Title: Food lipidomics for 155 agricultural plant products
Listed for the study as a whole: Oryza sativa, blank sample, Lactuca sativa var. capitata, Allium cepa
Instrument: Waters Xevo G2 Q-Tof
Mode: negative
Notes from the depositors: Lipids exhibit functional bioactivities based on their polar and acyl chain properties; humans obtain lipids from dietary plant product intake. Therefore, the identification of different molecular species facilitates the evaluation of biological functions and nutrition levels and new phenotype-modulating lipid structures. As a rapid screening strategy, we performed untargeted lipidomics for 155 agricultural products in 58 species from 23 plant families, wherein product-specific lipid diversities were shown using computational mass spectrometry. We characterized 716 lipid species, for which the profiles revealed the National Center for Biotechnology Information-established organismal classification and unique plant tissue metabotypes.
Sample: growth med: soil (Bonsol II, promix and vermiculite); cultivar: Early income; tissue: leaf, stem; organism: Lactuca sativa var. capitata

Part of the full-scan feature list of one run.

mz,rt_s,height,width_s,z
989.780,480,2.7e2,2,-
731.435,480,1.9e2,2,-
180.844,480,5.4e2,2,-
961.759,480,5.1e2,1,-
199.807,480,2.4e2,1,-
669.463,480,4.4e2,3,-
144.881,480,2.6e2,1,-
130.041,480,2.4e2,2,-
962.776,480,1.7e2,1,-
142.883,480,2.8e2,2,-
791.411,480,2.4e2,2,-
698.488,481,3.3e2,2,-
711.653,481,2.7e2,4,-
699.505,481,1.9e2,3,-
195.814,482,3.1e2,4,-
120.056,482,3.0e2,2,-
763.458,482,2.0e2,3,-
137.035,483,2.4e2,2,-
691.436,483,4.3e2,3,-
182.838,483,4.0e2,1,-
791.431,483,2.7e2,2,-
983.787,483,3.8e2,2,-
134.037,483,1.7e2,2,-
322.711,483,2.9e2,2,-
951.520,483,2.5e2,2,-
123.058,484,2.5e2,1,-
802.558,484,1.7e2,2,-
158.981,484,1.7e2,2,-
939.523,484,3.1e2,2,-
983.804,484,2.5e2,2,1
697.479,486,5.0e2,4,-
670.463,486,4.6e2,1,-
197.807,487,2.9e2,4,-
142.885,487,4.6e2,2,-
124.048,487,2.0e2,1,-
939.548,487,1.8e2,2,-
826.588,487,1.6e2,2,-
195.811,488,6.4e2,2,-
144.883,488,4.5e2,1,-
134.037,488,2.7e2,2,-
769.427,488,2.1e2,2,-
124.054,488,1.8e2,2,-
123.058,488,2.9e2,1,-
187.947,488,1.8e2,1,-
485.285,488,1.7e2,1,-
137.009,488,1.6e2,2,-
691.428,489,3.8e2,1,-
221.843,489,2.1e2,3,-
734.459,489,1.9e2,4,-
669.447,489,6.7e2,6,-
137.036,489,1.8e2,2,-
951.499,489,1.8e2,4,-
216.911,490,1.7e2,2,-
795.453,490,2.0e2,2,-
199.806,491,2.8e2,3,-
952.526,491,1.9e2,5,-
697.486,492,5.6e2,6,1
791.421,492,2.8e2,3,-
1050.856,492,2.2e2,3,-
320.720,492,2.1e2,1,-
162.838,492,2.0e2,4,-
322.717,492,4.0e2,2,-
673.483,492,2.4e2,2,-
1003.860,492,1.9e2,3,-
754.431,492,2.4e2,3,-
748.618,493,1.9e2,2,-
749.621,493,1.9e2,2,-
485.287,493,1.6e2,2,-
696.460,493,5.5e2,2,-
938.544,493,4.8e2,1,1
130.043,493,1.8e2,1,-
127.054,493,1.6e2,3,-
142.883,494,4.0e2,2,-
136.048,494,2.8e2,1,-
144.878,494,2.5e2,2,-
758.459,494,2.1e2,2,-
739.437,494,1.8e2,2,-
197.808,495,5.0e2,2,-
322.708,495,2.8e2,1,-
106.047,495,2.1e2,2,-
320.720,495,3.8e2,1,-
148.054,495,1.9e2,1,-
756.451,495,2.7e2,3,-
219.846,495,1.6e2,3,-
769.432,495,2.2e2,4,-
697.477,496,5.4e2,1,-
134.036,496,3.4e2,1,-
591.600,496,2.9e2,3,-
753.419,496,1.8e2,1,-
757.454,496,1.9e2,1,-
224.895,496,2.3e2,1,-
691.435,497,3.7e2,3,-
142.879,497,2.6e2,1,-
142.883,497,2.0e2,2,-
106.037,498,3.2e2,1,-
564.596,498,1.9e2,4,-
324.713,498,1.7e2,2,-
174.954,498,2.0e2,2,-
1108.874,498,1.6e2,2,-
187.942,498,1.7e2,1,-
